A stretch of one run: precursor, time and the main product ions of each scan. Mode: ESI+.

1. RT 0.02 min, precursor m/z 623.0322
<pre>
289.9438 <56>
331.9547 <102>
351.9602 <63>
373.9623 <39>
393.9709 <192>
413.9763 <118>
415.9732 <105>
455.9886 <171>
457.9837 <63>
475.9942 <215>
477.9895 <358>
540.0060 <976>
541.0096 <110>
558.0165 <288>
623.0325 <999>
</pre>

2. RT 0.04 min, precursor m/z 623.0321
<pre>
269.9373 <40>
289.9428 <54>
331.9520 <90>
351.9602 <62>
353.9547 <46>
393.9699 <171>
413.9774 <131>
415.9727 <110>
455.9870 <152>
457.9813 <59>
475.9943 <200>
477.9903 <362>
478.9883 <48>
540.0063 <892>
541.0087 <113>
558.0154 <292>
623.0320 <999>
</pre>

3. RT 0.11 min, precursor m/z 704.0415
<pre>
504.3889 <54>
518.0071 <53>
602.0160 <137>
622.0433 <47>
644.0129 <999>
645.0136 <278>
645.9962 <70>
</pre>

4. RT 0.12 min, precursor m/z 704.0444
<pre>
147.9891 <50>
549.1165 <41>
579.9764 <41>
602.0264 <250>
603.0277 <50>
622.0341 <70>
644.0117 <999>
645.0151 <112>
</pre>

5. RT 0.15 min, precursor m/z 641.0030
<pre>
168.9550 <89>
333.9518 <73>
561.9973 <90>
602.0209 <999>
603.0276 <245>
641.0098 <116>
</pre>

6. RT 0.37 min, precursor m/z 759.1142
<pre>
121.0655 <361>
122.0673 <26>
138.0924 <85>
139.0947 <20>
140.0692 <51>
477.9887 <28>
539.9971 <27>
622.0299 <999>
623.0247 <149>
677.9611 <39>
695.9732 <31>
</pre>

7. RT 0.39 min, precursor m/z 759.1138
<pre>
121.0652 <268>
138.0919 <63>
139.0888 <24>
140.0680 <31>
413.9803 <25>
540.0115 <71>
602.0350 <36>
622.0286 <999>
623.0391 <123>
624.0315 <31>
645.0054 <21>
677.9591 <30>
695.9764 <49>
718.9554 <22>
721.9542 <31>
739.9749 <36>
</pre>

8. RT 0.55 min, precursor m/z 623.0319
<pre>
287.9446 <41>
289.9425 <57>
331.9553 <78>
351.9599 <79>
353.9545 <45>
393.9695 <188>
413.9760 <132>
415.9745 <111>
455.9882 <158>
457.9848 <59>
475.9937 <197>
477.9900 <347>
540.0062 <892>
541.0077 <130>
558.0169 <285>
559.0210 <40>
623.0327 <999>
</pre>

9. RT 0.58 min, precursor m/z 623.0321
<pre>
287.9474 <41>
289.9424 <47>
331.9550 <98>
351.9605 <68>
373.9653 <38>
393.9709 <164>
413.9773 <135>
415.9729 <119>
455.9871 <159>
457.9838 <59>
475.9935 <174>
477.9896 <354>
540.0057 <999>
541.0089 <101>
558.0161 <309>
559.0203 <42>
623.0320 <994>
</pre>

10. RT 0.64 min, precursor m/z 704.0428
<pre>
602.0266 <170>
644.0111 <999>
645.0244 <90>
646.0064 <71>
</pre>

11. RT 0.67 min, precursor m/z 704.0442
<pre>
537.8901 <47>
558.1778 <42>
602.0186 <226>
622.0387 <85>
644.0114 <999>
645.0142 <135>
</pre>

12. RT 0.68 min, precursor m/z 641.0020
<pre>
370.9390 <160>
602.0252 <999>
603.0132 <165>
637.9797 <180>
641.0025 <327>
</pre>

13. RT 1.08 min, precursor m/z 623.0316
<pre>
289.9438 <56>
291.9355 <37>
331.9541 <86>
351.9591 <60>
353.9564 <46>
373.9625 <41>
393.9702 <190>
413.9758 <124>
415.9716 <117>
455.9862 <166>
457.9812 <47>
475.9943 <189>
477.9885 <334>
478.9869 <39>
540.0057 <963>
541.0084 <109>
558.0169 <303>
623.0332 <999>
</pre>

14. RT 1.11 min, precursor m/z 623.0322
<pre>
287.9486 <38>
289.9424 <44>
331.9522 <99>
351.9579 <78>
353.9557 <37>
393.9704 <174>
413.9771 <100>
415.9740 <124>
455.9878 <162>
457.9826 <51>
475.9940 <192>
477.9891 <339>
478.9929 <40>
540.0058 <868>
541.0103 <95>
558.0167 <276>
623.0320 <999>
</pre>

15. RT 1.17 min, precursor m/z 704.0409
<pre>
582.0321 <46>
602.0269 <157>
622.0350 <46>
643.9111 <41>
644.0079 <999>
645.0094 <143>
646.0247 <88>
686.0037 <51>
</pre>

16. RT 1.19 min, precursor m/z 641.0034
<pre>
483.1945 <205>
519.9971 <219>
602.0214 <999>
603.0234 <219>
641.0040 <354>
</pre>

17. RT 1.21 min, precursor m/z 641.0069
<pre>
144.9971 <87>
518.0100 <87>
540.0018 <104>
581.8195 <100>
582.0226 <133>
602.0208 <999>
603.0211 <126>
</pre>

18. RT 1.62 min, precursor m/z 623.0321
<pre>
289.9428 <54>
331.9521 <98>
351.9593 <65>
393.9707 <181>
413.9764 <123>
415.9719 <108>
455.9867 <158>
457.9830 <67>
475.9933 <192>
477.9898 <318>
540.0059 <910>
541.0094 <114>
558.0172 <308>
623.0315 <999>
</pre>

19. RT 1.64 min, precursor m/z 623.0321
<pre>
289.9445 <40>
331.9524 <96>
351.9603 <61>
353.9549 <43>
373.9633 <38>
393.9703 <176>
395.9677 <42>
413.9756 <123>
415.9731 <104>
455.9879 <155>
457.9830 <44>
475.9942 <173>
477.9888 <313>
478.9878 <38>
540.0065 <888>
541.0096 <110>
558.0162 <271>
623.0314 <999>
</pre>

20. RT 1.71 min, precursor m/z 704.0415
<pre>
164.0264 <41>
582.0273 <49>
602.0193 <207>
603.0189 <52>
622.0453 <68>
644.0167 <999>
645.0165 <171>
685.9727 <79>
</pre>

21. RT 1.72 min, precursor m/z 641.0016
<pre>
425.2535 <195>
538.0189 <245>
602.0166 <999>
640.9927 <454>
</pre>

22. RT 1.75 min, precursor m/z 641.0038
<pre>
393.9774 <119>
426.9155 <100>
523.3762 <98>
582.0196 <100>
602.0253 <999>
603.0273 <132>
</pre>

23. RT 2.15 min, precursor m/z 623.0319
<pre>
289.9427 <52>
329.9553 <40>
331.9533 <79>
351.9585 <68>
353.9561 <39>
393.9713 <159>
413.9758 <113>
415.9719 <105>
455.9865 <135>
457.9817 <46>
475.9926 <174>
477.9891 <339>
478.9874 <42>
540.0059 <851>
541.0078 <115>
558.0170 <300>
559.0211 <38>
623.0320 <999>
</pre>

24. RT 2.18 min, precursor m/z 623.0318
<pre>
289.9439 <57>
331.9554 <90>
351.9584 <76>
373.9630 <46>
393.9714 <169>
395.9683 <37>
413.9778 <126>
415.9713 <130>
455.9864 <146>
457.9850 <56>
475.9937 <177>
477.9904 <327>
540.0060 <945>
541.0093 <103>
558.0165 <278>
559.0214 <42>
623.0325 <999>
</pre>

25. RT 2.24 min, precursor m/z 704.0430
<pre>
602.0286 <139>
622.0280 <44>
644.0120 <999>
645.0244 <131>
646.0164 <56>
685.9728 <69>
</pre>

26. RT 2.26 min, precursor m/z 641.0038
<pre>
602.0271 <999>
603.0209 <362>
</pre>

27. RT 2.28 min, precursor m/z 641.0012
<pre>
540.0056 <153>
561.3120 <79>
602.0273 <999>
603.0219 <167>
604.0162 <91>
641.0095 <80>
</pre>

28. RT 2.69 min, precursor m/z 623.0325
<pre>
289.9431 <64>
290.9274 <37>
291.9384 <37>
331.9541 <92>
351.9594 <64>
373.9647 <37>
393.9713 <160>
413.9776 <112>
415.9726 <114>
455.9876 <157>
457.9837 <50>
475.9936 <173>
477.9886 <340>
540.0054 <886>
541.0082 <107>
558.0181 <297>
623.0314 <999>
</pre>

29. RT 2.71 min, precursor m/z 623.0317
<pre>
269.9378 <39>
287.9463 <38>
289.9432 <50>
331.9542 <96>
351.9603 <75>
353.9574 <46>
373.9630 <37>
393.9709 <168>
413.9771 <135>
415.9733 <112>
455.9874 <154>
457.9820 <54>
475.9925 <195>
477.9885 <323>
478.9954 <45>
540.0056 <884>
541.0101 <98>
558.0175 <293>
623.0317 <999>
</pre>

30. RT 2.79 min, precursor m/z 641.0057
<pre>
393.9713 <132>
442.7865 <78>
539.9872 <116>
602.0209 <999>
603.0234 <238>
614.7401 <87>
622.0211 <89>
</pre>

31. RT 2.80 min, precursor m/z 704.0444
<pre>
131.9997 <58>
602.0190 <278>
622.0300 <53>
644.0105 <999>
645.0341 <227>
</pre>

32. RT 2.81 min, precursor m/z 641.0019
<pre>
248.0814 <127>
308.4983 <108>
320.4757 <100>
602.0227 <999>
603.0255 <203>
</pre>

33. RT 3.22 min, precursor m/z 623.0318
<pre>
289.9432 <55>
329.9578 <36>
331.9530 <90>
351.9594 <64>
353.9562 <44>
393.9689 <191>
413.9771 <120>
415.9723 <123>
455.9882 <164>
457.9818 <41>
475.9930 <185>
477.9890 <328>
478.9870 <46>
540.0052 <901>
541.0085 <112>
558.0160 <299>
559.0194 <40>
623.0320 <999>
</pre>

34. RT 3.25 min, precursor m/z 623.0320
<pre>
289.9436 <45>
331.9545 <90>
351.9585 <67>
393.9709 <177>
395.9662 <37>
413.9753 <114>
415.9719 <112>
455.9877 <165>
457.9825 <58>
475.9936 <197>
477.9895 <350>
478.9868 <39>
540.0057 <943>
541.0106 <116>
558.0156 <286>
559.0182 <41>
623.0314 <999>
</pre>

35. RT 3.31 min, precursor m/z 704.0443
<pre>
97.1038 <51>
154.0241 <43>
288.9476 <44>
511.9736 <46>
602.0268 <132>
644.0109 <999>
645.0167 <141>
</pre>

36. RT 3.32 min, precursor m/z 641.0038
<pre>
165.0066 <67>
540.0063 <139>
602.0253 <999>
603.0242 <83>
641.0073 <203>
</pre>

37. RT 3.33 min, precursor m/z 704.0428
<pre>
543.8564 <51>
602.0220 <94>
622.0271 <97>
644.0095 <999>
645.0089 <257>
</pre>

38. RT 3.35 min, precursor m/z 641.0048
<pre>
303.1250 <70>
528.0054 <64>
601.8521 <64>
602.0212 <999>
603.0272 <190>
617.2438 <93>
622.0455 <68>
</pre>

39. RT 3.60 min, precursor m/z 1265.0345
<pre>
394.6530 <121>
559.7572 <47>
644.0119 <999>
645.0093 <130>
646.0172 <46>
</pre>

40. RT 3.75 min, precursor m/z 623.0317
<pre>
287.9473 <38>
289.9443 <59>
291.9381 <40>
331.9540 <107>
351.9602 <80>
353.9556 <43>
393.9703 <212>
413.9762 <140>
415.9714 <134>
455.9864 <184>
457.9845 <61>
475.9935 <231>
477.9892 <377>
478.9861 <46>
540.0060 <965>
541.0079 <118>
558.0158 <310>
559.0214 <41>
623.0317 <999>
</pre>

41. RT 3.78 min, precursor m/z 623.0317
<pre>
289.9420 <57>
331.9521 <103>
351.9604 <69>
373.9652 <46>
393.9698 <190>
413.9776 <106>
415.9708 <115>
455.9873 <150>
457.9824 <46>
475.9931 <195>
477.9898 <355>
478.9899 <47>
540.0067 <895>
541.0092 <116>
558.0175 <323>
623.0309 <999>
</pre>

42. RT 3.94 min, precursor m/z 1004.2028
<pre>
383.1869 <123>
384.1922 <39>
401.1901 <41>
586.0721 <35>
644.0121 <999>
645.0145 <118>
646.0321 <34>
677.6826 <34>
755.5823 <30>
</pre>

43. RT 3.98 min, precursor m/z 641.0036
<pre>
272.2607 <270>
329.9739 <118>
588.7157 <123>
602.0229 <999>
603.0240 <265>
637.9735 <113>
</pre>

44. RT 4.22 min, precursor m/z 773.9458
<pre>
227.1418 <21>
319.2429 <38>
337.2510 <185>
338.2542 <57>
462.2663 <999>
463.2694 <259>
464.2668 <98>
480.2768 <476>
481.2804 <129>
482.2858 <44>
498.2881 <271>
499.2899 <96>
500.2856 <26>
516.2982 <88>
517.3029 <25>
</pre>

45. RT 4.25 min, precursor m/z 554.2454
<pre>
148.0037 <61>
250.9967 <28>
337.2498 <25>
359.2373 <26>
378.1811 <18>
413.2613 <43>
484.2473 <53>
500.2144 <45>
501.2092 <40>
515.1801 <23>
518.2203 <52>
519.2458 <28>
521.2553 <18>
536.2397 <112>
537.2344 <42>
538.2384 <24>
538.2823 <26>
539.2439 <18>
554.2473 <999>
</pre>

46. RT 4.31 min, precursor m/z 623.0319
<pre>
269.9373 <37>
287.9495 <41>
289.9442 <73>
331.9543 <92>
333.9498 <37>
351.9599 <83>
353.9560 <37>
373.9652 <39>
393.9703 <206>
395.9667 <43>
413.9763 <151>
415.9738 <127>
455.9879 <187>
457.9829 <60>
475.9924 <235>
477.9891 <345>
478.9884 <48>
540.0057 <999>
541.0084 <113>
558.0166 <351>
559.0188 <40>
623.0321 <969>
</pre>

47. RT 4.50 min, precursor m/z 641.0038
<pre>
221.0350 <191>
455.9880 <208>
543.3553 <228>
552.2177 <186>
602.0220 <999>
603.0178 <300>
604.0447 <266>
</pre>

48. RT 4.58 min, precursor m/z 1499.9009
<pre>
464.2814 <567>
465.2842 <160>
466.2831 <34>
482.2932 <618>
483.2956 <190>
484.2938 <71>
485.2976 <29>
500.3029 <423>
501.3055 <188>
502.3065 <26>
981.5880 <73>
982.5987 <26>
983.5812 <26>
999.5977 <999>
1000.6047 <580>
1001.6035 <293>
1002.5984 <101>
1003.6036 <33>
</pre>

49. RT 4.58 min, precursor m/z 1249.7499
<pre>
464.2842 <999>
465.2847 <390>
466.2786 <134>
482.2933 <797>
483.2960 <315>
484.2939 <82>
485.3021 <47>
500.3053 <472>
501.3117 <118>
502.3038 <26>
981.5779 <39>
999.5994 <563>
1000.5992 <278>
1001.6008 <188>
1002.6012 <64>
1003.5927 <25>
</pre>

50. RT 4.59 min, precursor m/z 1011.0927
<pre>
464.2817 <866>
465.2859 <272>
466.2894 <64>
482.2945 <272>
483.2968 <101>
484.2887 <47>
486.2627 <35>
500.3073 <151>
501.2970 <59>
502.3080 <26>
504.2703 <101>
506.2756 <22>
522.2854 <999>
523.2895 <340>
524.2854 <144>
525.2803 <41>
981.6056 <32>
999.6055 <140>
1000.6011 <51>
</pre>

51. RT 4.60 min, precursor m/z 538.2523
<pre>
148.0099 <8>
195.0099 <9>
420.2101 <9>
461.2580 <8>
502.2313 <76>
503.2307 <15>
518.2015 <33>
520.2389 <191>
521.2382 <57>
522.2408 <14>
523.2187 <9>
538.2508 <999>
</pre>

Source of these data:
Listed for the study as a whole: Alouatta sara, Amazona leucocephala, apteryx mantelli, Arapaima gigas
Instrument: maXis
Sample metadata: method: Kinetex Polar C18, qTOF maXis, positive mode; extract: methanol, 6x diluted
Study: FB-IIN-GNPS Bile acids animal extracts 88 pos
